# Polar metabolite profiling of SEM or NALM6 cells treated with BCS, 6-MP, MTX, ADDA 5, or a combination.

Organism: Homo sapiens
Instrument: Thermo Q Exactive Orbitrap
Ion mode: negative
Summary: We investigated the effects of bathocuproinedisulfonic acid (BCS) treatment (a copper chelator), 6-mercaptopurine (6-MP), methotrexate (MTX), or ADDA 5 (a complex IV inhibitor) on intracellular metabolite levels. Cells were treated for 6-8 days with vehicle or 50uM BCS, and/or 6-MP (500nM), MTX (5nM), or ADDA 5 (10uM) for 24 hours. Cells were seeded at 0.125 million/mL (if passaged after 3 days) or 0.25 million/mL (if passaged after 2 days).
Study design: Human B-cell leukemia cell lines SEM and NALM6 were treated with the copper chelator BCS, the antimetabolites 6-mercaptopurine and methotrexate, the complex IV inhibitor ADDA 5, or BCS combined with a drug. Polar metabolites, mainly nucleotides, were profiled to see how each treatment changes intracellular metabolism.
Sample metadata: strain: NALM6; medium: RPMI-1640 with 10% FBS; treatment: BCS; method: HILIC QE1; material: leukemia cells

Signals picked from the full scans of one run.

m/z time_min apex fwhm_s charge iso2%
165.041 11.81 2.0e6 5 - -
458.903 11.81 1.9e6 4 1 43
152.989 11.81 1.7e6 5 - -
155.018 11.81 1.6e6 5 - -
319.031 11.81 1.4e6 3 1 -
216.015 11.81 1.4e6 5 - -
335.017 11.81 1.3e6 4 1 5
257.982 11.81 1.3e6 5 - -
270.992 11.81 1.2e6 4 1 -
337.042 11.81 1.2e6 4 1 -
168.984 11.81 1.2e6 5 - -
382.966 11.81 1.2e6 4 1 7
172.025 11.81 1.1e6 5 - -
151.994 11.81 1.0e6 5 - -
136.041 11.81 1.0e6 5 - -
198.986 11.81 1.0e6 5 - -
123.009 11.81 1.0e6 5 - -
335.063 11.81 9.9e5 4 1 -
364.991 11.81 9.2e5 5 1 14
134.047 11.81 9.0e5 7 - -
185.987 11.81 8.6e5 5 - -
122.025 11.81 8.5e5 5 - -
229.977 11.81 8.5e5 4 1 -
107.991 11.81 8.4e5 5 - -
219.969 11.81 8.3e5 5 - -
125.024 11.81 7.6e5 5 - -
366.971 11.81 7.3e5 5 1 -
126.020 11.81 7.2e5 5 - -
461.058 11.81 6.2e5 4 1 -
137.036 11.81 6.1e5 5 - -
109.041 11.81 6.1e5 7 - -
108.004 11.81 5.5e5 5 - -
179.056 11.81 5.1e5 7 - -
381.049 11.81 5.0e5 5 1 -
390.069 11.81 4.8e5 4 - -
168.013 11.81 4.8e5 5 - -
339.057 11.81 4.8e5 5 - -
248.974 11.81 4.7e5 4 - -
548.993 11.81 4.6e5 4 - -
161.036 11.81 4.4e5 5 - -
326.061 11.81 4.3e5 5 - -
267.073 11.81 4.2e5 4 - -
197.003 11.81 4.2e5 7 - -
108.022 11.81 4.2e5 5 - -
313.005 11.81 4.1e5 4 - -
105.019 11.84 2.5e6 5 - -
115.004 11.84 7.7e5 11 - -
166.015 11.84 6.1e5 5 - -
129.019 11.92 2.8e6 12 1 -
105.019 11.92 1.9e6 5 - -
111.009 11.92 1.1e6 5 - -
338.989 11.92 9.9e5 5 1 -
101.025 11.92 9.0e5 10 - -
110.025 11.92 8.5e5 8 - -
75.009 11.92 7.5e5 10 - -
122.991 11.92 7.3e5 5 - -
172.958 11.92 6.9e5 7 - -
163.025 11.92 4.4e5 5 - -
306.986 11.95 3.1e6 4 1 10
136.994 11.95 1.2e6 5 - -
286.069 11.95 1.2e6 5 - -
458.903 11.95 9.7e5 4 1 45
335.017 11.95 9.2e5 4 1 11
172.025 11.95 8.2e5 5 - -
139.994 11.95 7.7e5 5 - -
366.971 11.95 7.2e5 5 - -
364.991 11.95 6.9e5 5 - -
135.986 11.95 6.8e5 5 - -
382.966 11.95 6.1e5 4 1 10
335.063 11.95 6.0e5 5 - -
255.233 11.95 5.9e5 5 - -
461.058 11.95 5.0e5 5 - -
319.031 11.95 4.5e5 5 - -
229.977 11.95 4.0e5 5 - -
88.988 12.00 2.5e6 10 - -
80.965 12.00 8.4e5 16 - -
147.030 12.11 3.4e6 7 - -
306.986 12.11 2.2e6 3 1 8
89.024 12.11 9.9e5 7 - -
257.982 12.11 9.5e5 3 1 24
117.019 12.11 9.5e5 7 - -
88.004 12.11 9.4e5 7 - -
96.970 12.11 8.1e5 7 - -
129.031 12.11 8.0e5 7 - -
335.017 12.11 6.4e5 3 1 -
87.009 12.11 5.5e5 7 - -
394.966 12.17 6.3e6 3 1 8
306.986 12.17 1.2e6 4 1 -
335.017 12.17 5.6e5 4 - -
257.982 12.17 4.7e5 4 - -
315.995 12.17 4.6e5 7 1 -
306.986 12.25 3.2e6 3 1 9
257.982 12.25 1.8e6 3 1 25
361.042 12.25 1.6e6 3 1 -
335.017 12.25 7.8e5 3 - -
364.991 12.25 6.4e5 4 1 15
338.989 12.25 4.7e5 4 - -
315.995 12.31 1.3e6 4 1 -
154.015 12.33 5.3e6 5 1 -
128.035 12.33 3.8e6 7 1 -
135.030 12.33 3.1e6 7 1 10
361.042 12.33 2.9e6 5 1 2
175.025 12.33 2.8e6 7 1 -
88.988 12.33 2.4e6 5 - -
129.019 12.33 2.3e6 7 - -
147.030 12.33 2.3e6 7 - -
106.996 12.33 1.5e6 5 - -
306.986 12.33 1.5e6 5 1 1
127.004 12.33 1.3e6 7 - -
101.025 12.33 1.3e6 7 - -
182.010 12.33 1.3e6 7 - -
111.009 12.33 1.2e6 7 - -
138.020 12.33 1.2e6 7 - -
145.014 12.33 1.1e6 7 - -
521.984 12.33 1.0e6 5 1 3
80.965 12.33 8.8e5 5 - -
216.015 12.33 7.9e5 8 - -
88.004 12.33 7.6e5 5 - -
89.025 12.33 7.3e5 5 - -
335.017 12.33 7.3e5 5 1 9
75.009 12.33 6.8e5 5 - -
110.025 12.33 6.7e5 7 - -
96.970 12.33 6.4e5 5 - -
136.041 12.33 6.2e5 7 - -
257.982 12.33 6.2e5 5 - -
87.009 12.33 6.1e5 5 - -
337.042 12.33 5.9e5 5 1 4
115.004 12.33 5.8e5 7 - -
129.031 12.33 5.5e5 5 - -
155.993 12.33 5.4e5 10 - -
166.015 12.33 5.2e5 7 - -
172.958 12.33 5.0e5 7 - -
122.025 12.33 4.9e5 7 - -
141.019 12.33 4.8e5 5 - -
366.971 12.33 4.3e5 5 - -
191.020 12.33 4.3e5 8 - -
172.025 12.33 4.2e5 10 - -
304.996 12.44 2.4e6 4 1 -
306.986 12.44 2.3e6 3 1 8
257.982 12.44 2.3e6 3 1 18
521.984 12.44 8.8e5 4 - -
289.001 12.44 7.4e5 4 - -
364.992 12.44 6.1e5 4 1 11
304.000 12.44 6.1e5 4 - -
335.017 12.44 4.7e5 5 - -
337.042 12.44 4.1e5 4 - -
189.004 12.47 4.9e6 5 1 -
105.019 12.47 1.3e6 5 - -
315.995 12.47 5.5e5 4 1 -
110.025 12.47 4.5e5 5 - -
115.004 12.47 4.4e5 5 - -
347.026 12.55 2.1e6 3 1 3
306.986 12.55 1.6e6 3 1 11
138.020 12.55 1.3e6 8 - -
361.042 12.55 1.3e6 4 - -
335.017 12.55 7.5e5 4 1 -
257.982 12.55 7.3e5 4 1 22
366.971 12.55 4.9e5 4 1 -
229.959 12.55 4.5e5 4 1 11
255.233 12.55 4.3e5 9 1 -
347.026 12.61 2.4e6 5 1 -
306.986 12.61 1.5e6 5 - -
361.042 12.61 9.9e5 5 - -
335.017 12.61 8.3e5 5 - -
123.999 12.61 7.7e5 23 - -
128.035 12.63 3.9e6 12 1 -
94.981 12.63 3.5e6 10 - -
147.030 12.63 2.1e6 23 - -
129.020 12.63 2.0e6 23 1 -
182.010 12.63 1.5e6 23 - -
101.025 12.63 9.5e5 21 - -
136.041 12.63 6.8e5 21 - -
191.020 12.63 6.2e5 12 - -
257.982 12.63 5.6e5 5 - -
306.986 12.69 1.4e6 3 - -
143.976 12.69 7.4e5 15 - -
257.982 12.69 5.3e5 7 - -
306.986 12.74 1.4e6 3 - -
347.026 12.74 1.3e6 3 - -
335.017 12.74 7.7e5 3 - -
366.971 12.74 4.4e5 8 - -
128.035 12.80 3.8e6 8 - -
127.004 12.80 2.4e6 18 1 -
361.042 12.80 8.5e5 3 - -
127.004 12.88 2.6e6 15 - -
306.986 12.88 1.5e6 3 - -
335.017 12.88 8.0e5 3 1 3
99.009 12.88 6.3e5 7 - -
337.042 12.88 4.8e5 3 1 -
166.015 12.88 4.8e5 21 - -
382.966 12.88 4.2e5 3 - -
306.986 12.96 1.8e6 3 1 8
335.017 12.96 1.0e6 3 - -
382.966 12.96 4.2e5 4 1 8
129.020 13.02 2.0e6 10 1 -
306.986 13.02 1.8e6 5 - -
145.014 13.02 1.6e6 12 - -
169.992 13.02 1.4e6 15 - -
304.996 13.02 1.3e6 3 1 -
257.982 13.02 9.7e5 4 1 21
111.009 13.02 8.5e5 5 - -
128.036 13.05 3.8e6 20 - -
229.977 13.05 4.6e5 5 1 -
175.025 13.10 4.7e6 13 1 -
257.982 13.10 4.0e6 3 1 16
306.986 13.10 3.2e6 3 1 7
304.997 13.10 3.2e6 3 1 2
138.020 13.10 1.5e6 15 - -
289.002 13.10 9.7e5 3 1 -
364.992 13.10 9.2e5 3 1 11
165.041 13.10 8.3e5 13 - -
335.017 13.10 7.3e5 3 - -
304.000 13.10 7.2e5 3 - -
202.942 13.10 7.1e5 5 - -
132.030 13.10 6.2e5 7 - -
138.986 13.10 5.8e5 7 - -
233.011 13.10 4.7e5 3 - -
88.988 13.18 2.5e6 5 - -
147.030 13.18 2.5e6 8 1 -
129.020 13.18 1.9e6 8 - -
105.019 13.18 1.8e6 8 1 -
111.009 13.18 9.0e5 8 - -
73.017 13.18 8.5e5 7 - -
99.009 13.18 7.5e5 8 - -
117.020 13.18 7.0e5 8 - -
129.031 13.18 6.7e5 7 - -
103.004 13.18 5.7e5 8 - -
320.063 13.21 3.8e6 3 1 -
289.021 13.21 3.3e6 3 - -
302.052 13.21 2.2e6 3 1 2
306.986 13.21 1.4e6 3 - -
127.004 13.21 1.2e6 8 - -
110.025 13.21 8.2e5 10 - -
335.017 13.21 7.4e5 3 - -
240.052 13.21 5.3e5 3 - -
289.021 13.27 4.7e6 3 1 2
320.063 13.27 4.4e6 3 1 2
175.025 13.27 3.8e6 10 1 -
213.982 13.27 3.0e6 10 1 -
302.052 13.27 2.5e6 3 1 -
306.986 13.27 2.1e6 3 1 7
145.014 13.27 1.6e6 8 1 -
335.017 13.27 1.1e6 3 1 10
257.982 13.27 9.8e5 3 1 25
106.996 13.27 8.2e5 10 - -
191.020 13.27 6.6e5 8 - -
123.999 13.27 6.1e5 10 - -
122.025 13.27 6.0e5 10 - -
240.052 13.27 5.5e5 3 1 -
166.015 13.27 5.2e5 10 - -
229.977 13.27 5.1e5 3 1 -
382.966 13.27 4.2e5 3 1 -
185.987 13.27 4.1e5 8 - -
128.035 13.43 5.0e6 10 - -
306.986 13.43 1.9e6 3 1 7
289.021 13.43 1.2e6 3 1 3
335.017 13.43 1.2e6 3 1 -
320.063 13.43 9.0e5 3 - -
110.025 13.43 7.8e5 8 - -
319.013 13.43 6.5e5 3 - -
257.982 13.43 6.4e5 3 - -
229.977 13.43 5.8e5 3 - -
302.052 13.43 5.4e5 3 1 -
382.966 13.43 4.4e5 3 1 6
364.991 13.43 4.3e5 3 1 25
289.021 13.48 5.4e5 3 - -
229.977 13.48 4.6e5 8 - -
129.019 13.51 2.5e6 13 1 -
105.019 13.51 1.9e6 10 - -
257.982 13.51 1.2e6 4 1 10
111.009 13.51 1.0e6 12 - -
101.025 13.51 8.4e5 12 - -
99.009 13.51 8.2e5 10 - -
117.019 13.51 6.9e5 12 - -
191.020 13.51 6.8e5 12 - -
129.031 13.51 6.1e5 7 - -
306.986 13.54 2.0e6 3 1 8
115.004 13.54 1.1e6 26 1 -
335.017 13.54 1.0e6 3 - -
103.004 13.54 7.2e5 7 - -
174.017 13.54 5.3e5 20 - -
76.988 13.54 4.0e5 7 - -
257.982 13.59 4.3e6 3 1 19
306.986 13.59 3.9e6 4 1 7
138.986 13.59 6.3e5 7 - -
364.991 13.59 4.4e5 8 - -
106.996 13.62 1.0e6 23 1 -
319.013 13.62 7.9e5 4 - -
123.999 13.62 7.6e5 20 - -
347.026 13.62 6.6e5 5 - -
335.008 13.62 4.7e5 3 - -
175.025 13.70 3.9e6 28 1 -
147.030 13.70 2.8e6 12 - -
105.019 13.70 2.0e6 10 - -
306.986 13.70 1.9e6 3 1 8
335.017 13.70 1.3e6 3 1 12
319.013 13.70 1.1e6 7 1 4
99.009 13.70 9.6e5 12 - -
335.009 13.70 8.2e5 3 1 18
347.026 13.70 7.5e5 4 1 -
229.977 13.70 6.9e5 3 - -
191.020 13.70 6.8e5 8 - -
166.015 13.70 6.2e5 10 1 -
257.982 13.70 5.8e5 3 - -
251.016 13.70 4.9e5 4 - -
155.000 13.70 4.1e5 25 - -
73.017 13.73 9.1e5 7 - -
335.017 13.76 1.2e6 3 - -
335.009 13.76 7.4e5 3 - -
103.004 13.76 7.1e5 8 - -
229.977 13.76 6.4e5 3 - -
251.016 13.76 5.7e5 3 - -
76.988 13.76 5.6e5 8 - -
347.026 13.76 4.7e5 3 - -
257.982 13.76 4.3e5 7 1 -
127.004 13.79 1.3e6 28 - -
335.017 13.81 1.1e6 3 - -
319.013 13.81 7.2e5 3 - -
335.008 13.81 4.7e5 3 - -
229.977 13.81 4.5e5 3 - -
173.105 13.90 4.5e6 18 1 -
138.020 13.90 1.8e6 35 1 -
131.083 13.90 1.3e6 16 1 -
335.017 13.90 1.3e6 5 1 -
127.004 13.90 1.0e6 7 - -
106.996 13.90 9.3e5 16 - -
183.113 13.90 7.3e5 11 - -
185.987 13.90 6.9e5 10 - -
155.018 13.90 4.1e5 23 - -
319.013 13.90 4.1e5 6 - -
214.000 13.92 1.5e6 10 - -
99.009 13.92 8.6e5 8 - -
129.031 13.92 7.5e5 13 - -
117.019 13.92 7.0e5 13 - -
229.977 13.92 6.7e5 4 1 -
251.016 13.92 5.8e5 4 - -
134.047 13.98 5.2e5 35 - -
306.986 14.01 1.8e6 5 - -
335.017 14.01 1.1e6 5 1 -
170.010 14.01 9.0e5 11 - -
154.948 14.01 5.7e5 23 - -
229.977 14.01 5.7e5 5 - -
232.925 14.01 4.4e5 19 - -
101.025 14.09 8.0e5 10 - -
80.965 14.09 8.0e5 8 - -
111.009 14.09 7.8e5 8 1 -
94.981 14.12 4.8e6 8 - -
147.030 14.12 2.4e6 10 1 -
129.020 14.12 2.0e6 10 - -
88.988 14.12 1.6e6 8 - -
76.988 14.12 5.3e5 8 - -
251.016 14.12 4.7e5 10 - -
306.986 14.14 1.7e6 3 - -
335.017 14.14 1.2e6 4 - -
115.004 14.14 1.0e6 20 1 -
103.004 14.14 7.3e5 8 - -
229.977 14.14 7.2e5 7 - -
306.986 14.22 2.8e6 6 1 7
335.017 14.22 1.9e6 6 1 8
229.977 14.22 1.2e6 8 1 -
131.083 14.22 6.4e5 8 - -
382.966 14.22 4.8e5 6 1 6
232.925 14.22 4.2e5 7 - -
442.933 14.22 4.0e5 3 1 -
154.015 14.25 6.3e6 7 1 -
214.000 14.25 4.1e6 8 1 -
170.010 14.25 2.2e6 7 - -
185.987 14.25 1.2e6 7 - -
106.996 14.25 1.1e6 8 1 -
364.991 14.25 1.0e6 5 1 12
257.982 14.25 7.8e5 5 1 9
154.948 14.25 6.9e5 8 - -
155.000 14.25 4.9e5 21 - -
111.009 14.31 8.9e5 7 - -
129.031 14.31 8.5e5 7 - -
94.981 14.33 4.7e6 10 - -
76.988 14.33 7.9e5 11 - -
73.017 14.36 1.7e6 13 - -
105.019 14.39 2.6e6 21 - -
115.004 14.39 2.0e6 38 - -
103.004 14.39 1.4e6 15 - -
174.017 14.39 1.1e6 10 - -
88.004 14.39 1.1e6 13 - -
99.009 14.39 1.0e6 20 1 -
150.017 14.39 5.1e5 16 - -
111.009 14.42 1.1e6 13 1 -
175.025 14.53 5.0e6 11 1 -
170.010 14.53 4.5e6 10 1 -
306.986 14.53 3.8e6 3 1 9
335.017 14.53 2.9e6 3 1 8
129.020 14.53 2.9e6 43 1 -
229.977 14.53 2.8e6 4 1 5
185.987 14.53 2.5e6 10 1 -
172.958 14.53 1.5e6 26 - -
127.004 14.53 1.5e6 31 - -
88.004 14.53 1.0e6 51 - -
154.948 14.53 8.1e5 10 - -
191.020 14.53 8.0e5 8 - -
381.971 14.53 8.0e5 3 - -
257.982 14.53 7.9e5 3 1 6
